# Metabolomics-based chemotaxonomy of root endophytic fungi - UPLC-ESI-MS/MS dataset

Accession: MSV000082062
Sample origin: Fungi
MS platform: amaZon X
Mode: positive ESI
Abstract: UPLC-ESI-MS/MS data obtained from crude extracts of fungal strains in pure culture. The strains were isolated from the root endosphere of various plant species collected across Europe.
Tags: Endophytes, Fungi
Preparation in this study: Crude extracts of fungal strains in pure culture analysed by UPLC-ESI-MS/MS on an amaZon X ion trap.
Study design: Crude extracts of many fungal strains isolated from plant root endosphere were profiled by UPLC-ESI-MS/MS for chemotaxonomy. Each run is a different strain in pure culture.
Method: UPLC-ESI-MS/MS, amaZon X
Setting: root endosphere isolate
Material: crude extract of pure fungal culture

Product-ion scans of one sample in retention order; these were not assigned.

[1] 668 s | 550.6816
223.0741 (6), 236.0832 (19), 238.0273 (5), 250.2031 (7), 264.2201 (5), 279.0906 (10), 294.0880 (9), 295.1434 (10), 296.2014 (17), 299.0680 (5), 299.2534 (5), 310.1894 (6), 314.2701 (20), 343.1624 (11), 349.1422 (5), 351.2424 (6), 393.1670 (10), 395.1299 (5), 405.2320 (5), 422.2742 (5), 424.1876 (5), 438.3036 (6), 465.2108 (9), 467.0929 (5), 485.2813 (6), 488.2542 (5), 489.2558 (9), 490.2995 (7), 503.0680 (5), 531.1774 (15), 531.3806 (9), 532.4298 (52), 533.2717 (100), 534.2675 (39), 534.5361 (10), 535.3016 (6)

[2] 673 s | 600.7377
535.5281 (4), 539.3762 (2), 546.5137 (99), 547.5071 (44), 548.5020 (10), 554.5314 (5), 562.5870 (3), 563.2703 (2), 563.5333 (6), 564.4927 (93), 565.5084 (46), 566.0739 (3), 566.4967 (10), 580.4128 (2), 581.4166 (15), 582.4658 (100), 583.4570 (31), 584.3948 (5), 599.2296 (35)

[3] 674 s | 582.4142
536.5464 (2), 544.5486 (3), 545.4563 (3), 546.5205 (100), 547.5032 (47), 548.5983 (3), 550.4011 (17), 551.3387 (6), 562.4487 (10), 563.3936 (6), 564.4418 (38), 564.9319 (3), 565.4237 (15)

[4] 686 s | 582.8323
536.5484 (3), 546.4785 (100), 547.4540 (46), 548.4561 (13), 564.4570 (37), 564.8660 (5), 565.3910 (13), 565.7352 (4)

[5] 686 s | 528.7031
171.0462 (4), 172.0782 (3), 272.0587 (4), 273.1116 (12), 281.2192 (3), 290.1609 (3), 323.2245 (2), 378.2211 (3), 383.2748 (3), 411.2634 (2), 420.1544 (7), 421.1480 (2), 467.3464 (2), 473.3191 (3), 500.3835 (4), 509.2905 (4), 510.3765 (100), 511.3560 (55), 512.2947 (16), 513.1873 (4), 513.7740 (2)

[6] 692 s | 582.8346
535.5173 (2), 546.5037 (100), 547.4548 (39), 548.4325 (10), 563.4838 (29), 564.4456 (49), 564.9044 (3), 565.4733 (19), 566.4125 (4)

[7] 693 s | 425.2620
135.0178 (5), 199.0786 (7), 201.1651 (7), 217.0987 (7), 225.0479 (6), 227.1795 (6), 245.0973 (6), 253.1949 (10), 263.1218 (21), 264.1378 (6), 265.1121 (6), 273.1509 (6), 275.0349 (6), 279.0856 (10), 281.1130 (20), 283.2121 (14), 301.1296 (8), 305.1481 (5), 313.1255 (6), 320.1720 (5), 324.1524 (6), 329.1110 (5), 337.1043 (9), 363.2051 (12), 365.1811 (93), 366.1873 (10), 378.2183 (7), 379.3300 (6), 381.1910 (7), 389.1907 (12), 396.0562 (6), 405.2679 (100), 406.2888 (60), 407.2527 (86), 408.2810 (23), 423.1863 (32)

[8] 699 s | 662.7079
218.1385 (14), 236.1011 (8), 252.2674 (2), 336.1716 (100), 337.1840 (19), 354.1483 (10), 389.2724 (2), 407.3629 (4), 449.2387 (30), 450.2780 (7), 481.0913 (3), 543.3448 (4), 544.4552 (3), 549.2457 (99), 550.2675 (27), 551.2902 (5), 603.5452 (3), 643.3853 (4), 644.2259 (3), 644.4194 (2)

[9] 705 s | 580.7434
532.3596 (3), 533.3505 (38), 534.4775 (14), 535.4814 (9), 536.4916 (2), 546.5028 (30), 551.3696 (6), 551.5914 (2), 552.3772 (11), 553.3716 (2), 561.4838 (9), 562.4600 (100), 563.4513 (44), 564.4357 (11)

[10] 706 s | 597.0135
518.5455 (3), 534.4612 (2), 550.4581 (11), 551.3359 (2), 551.5513 (3), 552.4392 (2), 560.4913 (100), 561.4753 (50), 562.4567 (14), 568.4817 (3), 577.4167 (4), 578.4637 (75), 578.9753 (4), 579.4366 (22), 580.4296 (6)

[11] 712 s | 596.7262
317.2197 (3), 534.5043 (3), 548.5797 (5), 549.5546 (7), 550.4664 (10), 551.4637 (5), 560.5359 (27), 561.4863 (12), 562.4677 (7), 566.5258 (3), 567.4547 (3), 568.5116 (2), 576.5037 (22), 577.4907 (36), 578.4302 (100), 579.4139 (38), 580.3915 (6)

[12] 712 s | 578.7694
284.2832 (5), 310.2280 (3), 322.1940 (2), 514.4346 (9), 515.4490 (5), 532.4865 (100), 533.4613 (40), 534.5094 (18), 542.5045 (3), 549.4885 (3), 550.4550 (90), 551.4268 (34), 552.4095 (8), 560.4410 (11), 561.4254 (4), 562.4457 (22)

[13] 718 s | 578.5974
284.1451 (2), 294.1664 (3), 310.3122 (4), 324.1656 (3), 468.3279 (2), 471.3074 (2), 502.4294 (4), 515.2985 (2), 516.5107 (8), 518.3339 (2), 531.4261 (4), 532.4615 (42), 533.4769 (14), 534.4940 (25), 544.4753 (2), 549.4650 (16), 550.4257 (41), 551.4207 (11), 552.3983 (4), 559.4758 (12), 560.4030 (24), 561.3682 (8), 562.4757 (100)

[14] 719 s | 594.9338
531.5023 (3), 548.5037 (27), 549.5106 (17), 550.5204 (8), 560.5155 (14), 566.5229 (13), 567.4661 (4), 568.5055 (3), 576.4993 (100), 577.4553 (41), 578.4413 (12)

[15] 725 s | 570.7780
296.2288 (17), 297.1656 (3), 314.2779 (8), 533.2059 (2), 534.4494 (88), 535.5069 (34), 536.4827 (11), 551.4799 (7), 552.4738 (100), 553.0266 (3), 553.4623 (36), 554.4171 (8)

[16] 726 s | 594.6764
310.3461 (3), 311.2276 (2), 337.2014 (2), 424.2282 (2), 464.3641 (3), 484.3024 (2), 509.3472 (3), 511.2234 (10), 514.4198 (2), 516.5808 (3), 530.5483 (3), 532.5479 (5), 533.3397 (11), 536.2905 (4), 547.4226 (4), 548.5240 (27), 549.4670 (6), 549.6646 (3), 550.4850 (9), 558.2064 (3), 559.3564 (2), 560.4932 (100), 565.5256 (2), 566.5002 (12), 567.5532 (3), 568.6251 (4), 573.3225 (3), 575.3981 (16), 576.4732 (72), 577.3622 (53), 578.4207 (35)

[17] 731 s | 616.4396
560.4774 (3), 561.5205 (2), 562.4816 (2), 580.4458 (100), 581.4594 (40), 597.5098 (3), 598.4597 (21), 598.8127 (2), 599.4658 (10)

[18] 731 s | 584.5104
264.2852 (10), 265.2849 (3), 282.3099 (5), 310.2446 (45), 311.2721 (9), 328.2660 (11), 329.2936 (3), 546.4580 (2), 548.4986 (88), 549.4717 (30), 550.4769 (6), 564.4882 (5), 566.4691 (100), 567.4445 (25), 568.4755 (4)

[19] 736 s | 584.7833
264.2821 (12), 265.2716 (3), 282.3403 (3), 310.2552 (34), 311.2758 (8), 328.2486 (11), 329.2646 (3), 548.4801 (73), 549.4935 (28), 550.4750 (9), 550.6617 (2), 565.4776 (3), 566.4986 (100), 567.4935 (33), 568.5228 (8)

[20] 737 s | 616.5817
550.5476 (2), 551.5747 (4), 560.4960 (4), 561.4705 (19), 562.6135 (3), 563.4561 (4), 571.3007 (2), 578.5327 (7), 579.4843 (13), 580.4524 (100), 581.4452 (39), 583.4677 (18), 584.3676 (3), 596.5192 (6), 597.4734 (24), 598.4224 (30), 599.0458 (5), 599.3876 (11), 601.1929 (2)

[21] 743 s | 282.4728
107.1089 (4), 111.0129 (7), 114.1073 (5), 121.0902 (6), 123.1507 (9), 125.1405 (5), 135.0952 (11), 137.1100 (4), 139.0019 (3), 142.0812 (3), 149.1325 (15), 150.1884 (2), 151.1214 (8), 153.1439 (5), 156.0834 (2), 163.1072 (15), 164.9887 (2), 167.0910 (4), 170.1566 (4), 177.1420 (9), 181.0602 (3), 184.1693 (4), 191.1382 (11), 195.1046 (3), 226.1803 (2), 247.2315 (100), 248.2111 (19), 264.1694 (2), 265.2236 (83), 266.2046 (14)

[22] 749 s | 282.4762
107.1107 (9), 109.1491 (8), 111.0347 (8), 114.0856 (3), 121.1063 (12), 123.1375 (7), 125.1003 (5), 128.0658 (3), 135.1192 (16), 137.1225 (6), 139.0459 (3), 142.1784 (2), 149.1355 (19), 151.1454 (9), 153.1143 (8), 156.1772 (7), 163.1449 (17), 165.1363 (5), 167.0757 (4), 170.1796 (3), 177.1320 (10), 181.1764 (4), 184.1364 (5), 191.2150 (15), 195.1746 (2), 209.2452 (3), 212.1217 (3), 226.0625 (2), 247.2058 (100), 248.1872 (20), 264.2155 (4), 265.2010 (78), 266.2694 (13)

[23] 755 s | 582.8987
264.2462 (5), 280.3517 (7), 281.2388 (4), 310.3032 (19), 311.3589 (4), 312.2718 (2), 326.2629 (17), 327.2616 (4), 328.2737 (3), 416.2152 (2), 546.5117 (3), 548.4240 (13), 548.6560 (2), 563.3530 (3), 563.6201 (2), 564.4505 (100), 565.4730 (32), 566.4407 (35)

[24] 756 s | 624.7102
309.2047 (2), 368.4447 (2), 511.2393 (2), 535.4358 (4), 546.4713 (100), 547.4652 (59), 548.4960 (16), 562.4640 (2), 563.4393 (33), 564.4290 (20), 565.2311 (2), 565.4899 (8), 566.3159 (2), 578.6685 (3), 579.3240 (3), 588.5393 (14), 589.5199 (3), 590.4769 (4), 594.0219 (2), 594.3029 (2), 596.5292 (7), 605.5191 (4), 606.4593 (37), 606.9601 (3), 607.4755 (13), 608.3644 (6)

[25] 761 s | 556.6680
252.3064 (2), 282.2850 (100), 283.2995 (22), 284.2618 (3), 300.2688 (63), 301.2677 (11), 467.2685 (2), 502.4548 (5), 520.5345 (33), 521.4856 (11), 538.5011 (54), 539.5492 (20), 540.4700 (4)

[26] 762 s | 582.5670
241.2539 (4), 264.3199 (7), 265.2464 (2), 280.2517 (34), 281.2173 (19), 282.2764 (8), 291.1629 (2), 298.2093 (3), 308.1476 (7), 309.2557 (3), 310.2749 (28), 311.2435 (4), 326.2905 (46), 327.2519 (20), 328.3461 (5), 440.2406 (3), 472.2645 (3), 520.4271 (3), 535.5276 (6), 536.6155 (3), 546.4420 (6), 547.4553 (3), 547.8566 (3), 548.5105 (22), 556.3108 (4), 563.5053 (14), 564.4822 (100), 565.0525 (2), 565.3997 (33), 565.5638 (5), 566.4844 (28)

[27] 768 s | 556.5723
280.2524 (3), 282.3489 (9), 298.2721 (100), 299.2856 (25), 300.3208 (13), 301.2885 (2), 376.2281 (3), 518.4668 (4), 520.5094 (5), 536.5201 (22), 537.3779 (10), 538.4797 (12), 539.3523 (84), 540.3731 (8)

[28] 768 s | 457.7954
203.2327 (2), 212.2419 (25), 213.2537 (6), 242.1380 (2), 270.0847 (4), 284.1230 (4), 298.1493 (2), 312.1440 (3), 315.1798 (5), 326.1441 (5), 338.7529 (2), 341.1801 (3), 354.2097 (3), 366.4500 (100), 367.4131 (23), 376.0396 (4), 410.2434 (2), 412.4097 (4), 413.2584 (4), 420.3348 (2), 421.3202 (7), 438.3097 (9), 439.2725 (11), 440.2713 (4), 441.2226 (3)

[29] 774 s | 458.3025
201.0855 (9), 202.1149 (8), 229.0674 (20), 230.1058 (10), 231.1833 (9), 245.1389 (30), 247.1013 (48), 256.0274 (8), 270.1690 (11), 284.0686 (11), 315.1437 (19), 351.1235 (13), 366.4189 (100), 367.3626 (20), 379.3410 (7), 382.2726 (16), 393.2368 (25), 395.2710 (8), 397.3380 (16), 398.4046 (10), 405.2595 (6), 408.3343 (7), 411.3083 (15), 412.2727 (16), 413.2171 (16), 416.2567 (8), 421.2343 (49), 422.2535 (20), 423.3300 (6), 429.2202 (7), 436.7374 (7), 438.2427 (50), 439.3317 (61), 440.3502 (59), 441.3146 (25), 442.3450 (13)

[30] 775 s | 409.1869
189.1246 (19), 214.1967 (15), 225.0884 (14), 229.0858 (35), 231.1239 (16), 243.1122 (100), 249.0791 (16), 257.1292 (64), 258.1218 (17), 263.0427 (16), 265.1385 (32), 267.1761 (38), 269.0815 (17), 281.1473 (41), 282.1838 (20), 283.1358 (80), 284.1392 (35), 285.1473 (31), 295.1642 (35), 297.1908 (15), 319.1583 (25), 321.1677 (20), 323.1646 (36), 325.1682 (15), 337.1756 (26), 339.2678 (16), 349.1782 (17), 351.2540 (47), 352.2337 (17), 361.2760 (15), 365.2190 (14), 381.2594 (20), 389.2606 (81), 390.2556 (28), 391.2964 (64), 392.2897 (22)

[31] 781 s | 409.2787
173.1013 (9), 187.1290 (9), 195.1321 (10), 199.0921 (10), 201.0655 (15), 209.1047 (13), 223.1553 (29), 224.0304 (8), 225.1239 (23), 227.0890 (12), 237.0901 (9), 239.0555 (13), 241.1023 (9), 249.1006 (11), 263.1059 (8), 265.1283 (17), 267.1580 (48), 277.1975 (8), 281.1450 (7), 283.1279 (25), 284.1321 (69), 285.1551 (51), 286.1168 (8), 303.1409 (7), 307.2185 (27), 309.1883 (8), 321.1409 (24), 337.2039 (8), 351.2622 (10), 365.2464 (27), 366.2125 (11), 373.2779 (9), 389.2567 (22), 390.2549 (9), 391.2486 (100), 392.2547 (38)

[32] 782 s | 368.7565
145.0838 (41), 156.0097 (28), 164.0844 (24), 173.8971 (21), 185.0824 (24), 205.0860 (17), 222.8344 (17), 226.0327 (19), 239.8978 (47), 251.1781 (31), 281.1477 (100), 281.9584 (20), 283.0660 (46), 286.1547 (20), 293.0853 (33), 296.0842 (42), 306.3347 (17), 307.2597 (28), 311.0965 (28), 324.2879 (33), 326.8636 (29), 331.1530 (51), 344.9989 (30), 348.9696 (38), 349.3090 (70), 350.1629 (45), 351.1718 (38), 352.1478 (24), 352.8978 (43), 356.9281 (38)

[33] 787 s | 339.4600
135.1082 (4), 137.1544 (4), 143.1474 (4), 149.1219 (2), 151.1709 (2), 153.1487 (3), 155.0225 (2), 157.0816 (2), 163.0849 (3), 167.1620 (3), 171.1692 (4), 177.1493 (5), 181.1486 (4), 185.1003 (3), 195.1766 (4), 197.1277 (3), 199.0908 (5), 205.1745 (4), 209.1958 (6), 213.1597 (9), 223.2238 (4), 227.1546 (9), 233.1973 (4), 237.1369 (4), 241.1944 (15), 251.2233 (4), 255.1846 (9), 265.2362 (3), 269.2109 (7), 279.2492 (2), 283.1929 (6), 303.3206 (41), 304.2954 (12), 321.3073 (100), 322.0242 (3), 322.3122 (16)

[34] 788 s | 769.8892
245.0857 (14), 255.1154 (16), 275.1156 (16), 279.1749 (49), 281.0858 (17), 282.1493 (16), 293.2276 (14), 295.0816 (57), 297.0513 (40), 307.0489 (15), 309.1992 (78), 310.1129 (22), 311.1279 (48), 325.1083 (100), 325.2455 (22), 326.1246 (19), 327.1122 (26), 339.2209 (19), 403.3662 (15), 410.1124 (15), 411.1485 (33), 413.2637 (42), 422.2398 (26), 435.1010 (24), 443.4286 (14), 451.7963 (31), 453.9832 (15), 515.2266 (30), 564.4965 (18), 584.2415 (14), 653.3345 (15), 749.6813 (17), 750.4214 (59), 751.4216 (16), 752.4855 (21), 767.4595 (22)

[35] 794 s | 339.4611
109.1142 (11), 113.0850 (6), 121.9594 (8), 127.0705 (8), 135.1186 (6), 141.0137 (20), 143.0234 (14), 165.1505 (9), 166.9677 (7), 167.1471 (17), 177.1806 (10), 181.1655 (6), 188.8345 (6), 190.1135 (8), 191.0532 (8), 195.1091 (11), 203.1931 (7), 208.9667 (5), 219.1940 (7), 223.1512 (6), 227.1450 (6), 233.2094 (7), 238.1203 (6), 239.1061 (9), 241.1141 (16), 255.1563 (16), 269.2097 (6), 279.1950 (14), 292.1919 (12), 303.3190 (52), 303.7291 (5), 308.1158 (7), 321.2596 (100), 322.3513 (25)

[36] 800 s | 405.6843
133.0887 (15), 147.0585 (13), 171.0277 (10), 173.1190 (10), 183.1097 (10), 185.1427 (14), 189.1507 (25), 195.0970 (29), 197.0838 (10), 209.1068 (10), 211.1389 (9), 213.1228 (9), 215.1300 (9), 221.0634 (10), 223.1500 (15), 225.1174 (16), 227.1034 (20), 235.1105 (12), 237.1537 (26), 239.1455 (18), 249.1013 (9), 253.0897 (11), 254.0928 (17), 255.1089 (65), 263.0908 (18), 265.1813 (18), 267.1021 (20), 268.1409 (47), 279.1313 (12), 280.0886 (9), 281.1347 (33), 283.1615 (80), 361.2895 (11), 365.2604 (100), 379.2016 (28), 389.2649 (12)

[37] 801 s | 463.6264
185.0273 (6), 222.9403 (4), 225.0009 (4), 271.1533 (8), 291.0583 (4), 313.2012 (4), 317.1552 (4), 328.7783 (6), 329.3279 (10), 331.9010 (5), 335.2510 (4), 337.1039 (4), 349.2724 (4), 355.2134 (100), 356.1868 (17), 357.2657 (7), 395.2811 (4), 402.3177 (9), 403.2831 (6), 405.2667 (14), 407.2580 (5), 417.3139 (5), 418.3174 (12), 419.3295 (13), 421.0846 (8), 427.1826 (5), 427.3399 (4), 433.3607 (5), 444.2950 (17), 445.2868 (67), 445.9914 (6), 446.2273 (23), 446.9932 (4), 447.3376 (19), 460.4987 (4), 461.9636 (7)

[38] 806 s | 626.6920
264.2683 (15), 265.2047 (4), 282.3389 (4), 310.2551 (44), 311.2282 (11), 328.1885 (4), 370.2517 (9), 515.3569 (2), 530.4263 (2), 548.4850 (100), 549.5344 (36), 550.1951 (2), 550.5515 (10), 565.3666 (2), 566.4790 (83), 567.4872 (21), 568.5044 (4), 574.6099 (2), 580.4362 (2), 581.3296 (3), 582.5278 (2), 589.4827 (2), 590.4030 (10), 591.4121 (7), 592.4008 (3), 598.5522 (2), 607.4031 (4), 608.4379 (78), 609.4502 (34), 610.3936 (11)

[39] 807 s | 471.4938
142.9004 (24), 172.1938 (18), 188.1445 (30), 213.0341 (18), 261.0750 (19), 264.1313 (15), 286.8984 (25), 288.0764 (20), 317.2292 (15), 319.3360 (16), 337.0539 (15), 340.3807 (20), 343.2062 (21), 357.1169 (14), 359.2359 (36), 360.2125 (34), 361.2389 (29), 362.2887 (17), 391.3285 (86), 392.1714 (28), 396.2685 (22), 399.2296 (17), 413.1132 (27), 422.2087 (27), 424.1768 (19), 425.1186 (19), 427.0930 (33), 428.3148 (29), 429.3127 (14), 435.3456 (26), 444.3112 (25), 452.3436 (58), 453.3195 (100), 454.2356 (90), 454.5202 (24), 455.2932 (72)

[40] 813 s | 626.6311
264.2880 (12), 265.2520 (2), 283.3552 (2), 310.3018 (41), 311.3176 (11), 328.2794 (6), 329.2281 (3), 370.3192 (8), 371.2504 (2), 546.4898 (8), 548.5272 (100), 549.5276 (46), 550.4836 (14), 553.4271 (8), 554.3522 (3), 564.4296 (13), 565.5120 (12), 566.4874 (74), 567.4974 (23), 568.5045 (4), 574.4468 (5), 580.3992 (2), 590.3543 (5), 591.4160 (3), 592.4519 (16), 593.4553 (4), 594.3699 (3), 606.4340 (3), 607.5953 (8), 608.4792 (79), 609.1118 (3), 609.5100 (27), 610.2773 (2), 610.5640 (3)
